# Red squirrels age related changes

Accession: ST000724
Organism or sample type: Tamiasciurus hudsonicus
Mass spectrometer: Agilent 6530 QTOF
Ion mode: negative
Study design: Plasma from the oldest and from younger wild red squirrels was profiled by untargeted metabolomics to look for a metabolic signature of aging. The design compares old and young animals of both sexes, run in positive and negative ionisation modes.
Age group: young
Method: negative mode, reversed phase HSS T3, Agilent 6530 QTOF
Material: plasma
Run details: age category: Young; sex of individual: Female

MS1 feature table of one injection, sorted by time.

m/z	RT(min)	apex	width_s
692.389	22.27	9.1e2	4
465.288	22.27	8.4e2	11
740.410	22.27	8.2e2	5
494.107	22.27	8.1e2	7
780.415	22.27	8.0e2	3
630.320	22.28	1.3e3	3
724.403	22.28	8.3e2	7
155.865	22.28	8.1e2	8
504.142	22.28	7.9e2	8
662.362	22.28	2.1e3	4
722.390	22.28	1.7e3	3
414.192	22.28	1.1e3	3
335.227	22.28	9.6e2	3
288.618	22.28	7.9e2	9
298.247	22.29	2.7e3	4
600.292	22.29	2.6e3	5
666.284	22.29	2.2e3	5
339.286	22.29	2.1e3	3
744.303	22.29	2.1e3	3
179.055	22.29	1.8e3	26
734.269	22.29	1.1e3	6
739.433	22.29	8.9e2	2
812.289	22.29	8.3e2	5
738.418	22.30	2.3e3	5
644.334	22.30	2.0e3	4
134.864	22.30	1.9e3	6
738.278	22.30	1.6e3	4
792.574	22.30	1.5e3	3
542.545	22.30	1.2e3	3
660.263	22.30	9.6e2	3
670.291	22.31	3.1e3	3
688.265	22.31	1.9e3	4
426.175	22.31	9.3e2	3
325.199	22.32	2.0e3	3
526.290	22.32	1.8e3	3
884.501	22.32	1.2e3	7
525.261	22.32	1.2e3	3
795.541	22.33	2.3e3	3
419.210	22.33	2.2e3	5
947.610	22.33	2.1e3	2
631.478	22.33	1.9e3	3
339.215	22.33	1.8e3	3
645.491	22.33	1.7e3	3
806.489	22.33	1.6e3	3
646.492	22.33	1.4e3	2
255.231	22.33	1.0e3	5
307.196	22.33	8.4e2	4
634.337	22.33	3.7e3	3
295.227	22.33	1.8e3	4
973.621	22.33	1.7e3	3
842.520	22.33	1.5e3	3
682.384	22.33	1.0e3	5
702.347	22.33	1.0e3	2
506.323	22.33	8.5e2	4
620.357	22.34	2.9e3	6
646.351	22.34	2.7e3	4
658.362	22.34	2.0e3	4
546.282	22.34	9.8e2	3
624.344	22.35	3.2e3	3
580.319	22.35	2.7e3	4
502.293	22.35	1.9e3	4
648.340	22.35	1.3e3	4
690.380	22.35	9.7e2	2
225.060	22.35	9.3e2	13
866.524	22.35	8.6e2	4
659.350	22.35	8.3e2	4
313.269	22.36	1.6e3	4
153.869	22.36	1.1e3	22
325.269	22.36	1.0e3	3
742.408	22.36	7.9e2	3
812.444	22.37	8.8e2	4
155.004	22.37	8.1e2	4
914.537	22.37	7.9e2	5
239.202	22.38	2.8e3	7
946.565	22.38	1.9e3	2
694.381	22.38	1.7e3	6
379.144	22.38	1.7e3	4
742.327	22.38	1.2e3	3
457.146	22.38	1.2e3	6
736.416	22.38	1.2e3	15
370.245	22.38	1.1e3	5
682.368	22.38	1.1e3	3
748.413	22.38	1.0e3	9
740.412	22.38	9.8e2	4
161.045	22.38	8.9e2	13
758.404	22.38	8.6e2	4
762.421	22.38	3.2e3	4
192.928	22.38	1.9e3	26
890.543	22.38	1.7e3	7
323.252	22.38	1.4e3	3
502.148	22.38	1.4e3	7
787.323	22.38	1.1e3	3
814.440	22.38	8.6e2	5
488.161	22.38	8.0e2	12
140.986	22.38	7.9e2	7
693.308	22.39	2.6e3	6
320.163	22.39	2.2e3	16
826.472	22.39	1.9e3	3
794.432	22.39	1.6e3	5
525.255	22.39	1.4e3	2
